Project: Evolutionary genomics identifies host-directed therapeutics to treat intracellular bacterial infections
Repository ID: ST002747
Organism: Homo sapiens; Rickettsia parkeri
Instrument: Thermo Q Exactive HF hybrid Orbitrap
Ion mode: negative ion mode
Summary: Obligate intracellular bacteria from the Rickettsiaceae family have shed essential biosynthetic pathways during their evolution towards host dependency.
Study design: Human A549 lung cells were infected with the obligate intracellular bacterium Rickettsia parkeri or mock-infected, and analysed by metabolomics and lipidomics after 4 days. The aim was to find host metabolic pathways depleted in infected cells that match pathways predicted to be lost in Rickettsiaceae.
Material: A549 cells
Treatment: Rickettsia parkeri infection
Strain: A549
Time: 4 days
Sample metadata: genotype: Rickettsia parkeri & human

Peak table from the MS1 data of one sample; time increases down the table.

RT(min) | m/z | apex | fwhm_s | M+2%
1.02 | 112.9853 | 1.3e6 | 1 | -
1.02 | 189.9317 | 1.1e6 | 1 | -
1.02 | 145.9416 | 4.2e5 | 1 | -
1.02 | 90.9872 | 1.6e5 | 3 | -
1.02 | 91.0592 | 9.5e4 | 7 | -
1.03 | 138.9067 | 1.4e6 | 2 | -
1.03 | 92.9199 | 1.2e6 | 2 | -
1.03 | 197.8897 | 1.2e6 | 1 | -
1.03 | 174.8648 | 1.0e6 | 2 | -
1.03 | 146.9236 | 9.2e5 | 2 | -
1.03 | 338.8590 | 8.1e5 | 1 | -
1.03 | 349.8670 | 7.6e5 | 2 | -
1.03 | 321.8720 | 6.7e5 | 2 | -
1.03 | 207.9184 | 6.3e5 | 1 | -
1.03 | 103.9202 | 5.6e5 | 3 | -
1.03 | 178.9043 | 5.5e5 | 2 | -
1.03 | 203.9366 | 5.5e5 | 2 | -
1.03 | 168.8754 | 5.4e5 | 2 | -
1.03 | 194.9242 | 4.8e5 | 2 | -
1.03 | 189.8581 | 4.4e5 | 2 | -
1.03 | 147.9389 | 4.3e5 | 1 | -
1.03 | 138.8601 | 4.1e5 | 2 | -
1.03 | 146.9716 | 4.0e5 | 2 | -
1.03 | 147.9419 | 3.8e5 | 1 | -
1.03 | 98.9068 | 3.6e5 | 2 | -
1.03 | 148.9186 | 3.2e5 | 2 | -
1.03 | 123.9019 | 3.2e5 | 2 | -
1.03 | 339.8383 | 3.1e5 | 2 | -
1.03 | 90.9335 | 3.0e5 | 2 | -
1.03 | 233.9299 | 2.4e5 | 17 | -
1.03 | 98.9490 | 2.4e5 | 1 | -
1.03 | 248.8871 | 2.2e5 | 4 | -
1.03 | 260.9157 | 2.0e5 | 2 | -
1.03 | 91.0196 | 1.9e5 | 3 | -
1.03 | 256.9206 | 1.9e5 | 2 | -
1.03 | 89.9257 | 1.8e5 | 2 | -
1.03 | 207.9309 | 1.7e5 | 2 | -
1.03 | 360.8807 | 1.6e5 | 2 | -
1.03 | 225.8975 | 1.3e5 | 2 | -
1.03 | 240.9107 | 1.2e5 | 4 | -
